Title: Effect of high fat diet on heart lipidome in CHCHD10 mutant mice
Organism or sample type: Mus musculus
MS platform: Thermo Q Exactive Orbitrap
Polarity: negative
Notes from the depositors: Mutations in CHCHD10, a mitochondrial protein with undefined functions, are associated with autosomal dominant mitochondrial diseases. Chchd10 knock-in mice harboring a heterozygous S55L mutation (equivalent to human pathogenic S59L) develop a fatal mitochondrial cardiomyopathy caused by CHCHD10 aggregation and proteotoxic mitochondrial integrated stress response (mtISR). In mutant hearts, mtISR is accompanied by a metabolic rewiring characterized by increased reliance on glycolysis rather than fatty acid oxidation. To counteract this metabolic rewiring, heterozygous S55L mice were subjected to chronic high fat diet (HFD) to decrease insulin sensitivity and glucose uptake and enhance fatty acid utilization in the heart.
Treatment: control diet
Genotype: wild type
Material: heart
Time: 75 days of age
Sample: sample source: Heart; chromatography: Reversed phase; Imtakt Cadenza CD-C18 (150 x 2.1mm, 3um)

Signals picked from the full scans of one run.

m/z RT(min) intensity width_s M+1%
860.4914 15.71 1.2e5 13 57
820.4682 15.71 1.2e5 10 65
1539.0362 15.71 1.0e5 9 85
960.4532 15.71 8.5e4 8 65
248.9215 15.71 6.4e4 21 -
905.4813 15.71 5.5e4 7 65
908.4383 15.71 5.2e4 10 -
784.5491 15.71 5.0e4 10 57
939.9941 15.71 4.9e4 12 -
1562.0220 15.71 4.9e4 5 -
1551.0294 15.71 4.8e4 6 97
753.5992 15.71 4.6e4 6 -
821.5293 15.73 2.7e5 13 50
843.5097 15.73 2.3e5 12 64
1526.0185 15.73 1.3e5 8 79
846.4703 15.73 1.0e5 13 -
966.4694 15.73 8.9e4 10 54
915.4729 15.73 7.8e4 12 -
914.4559 15.73 6.6e4 10 -
1508.0901 15.73 6.4e4 6 142
1548.0046 15.73 6.2e4 9 128
1531.0733 15.73 6.1e4 8 -
910.4382 15.73 5.5e4 12 -
888.4538 15.73 4.7e4 6 -
949.4421 15.73 4.6e4 6 -
954.6583 15.74 2.3e5 13 60
1517.0559 15.74 1.5e5 9 103
837.4933 15.74 1.2e5 12 -
811.4998 15.74 9.2e4 10 -
931.4953 15.74 7.1e4 13 -
859.4866 15.74 7.1e4 17 -
312.1719 15.74 6.0e4 22 -
265.1474 15.74 5.1e4 17 -
951.5854 15.74 4.9e4 6 -
895.4760 15.74 4.9e4 9 -
919.5858 15.74 4.8e4 10 -
853.4675 15.74 4.4e4 10 -
802.5507 15.76 3.6e5 14 -
970.5778 15.76 1.5e5 8 58
795.5586 15.76 7.8e4 7 -
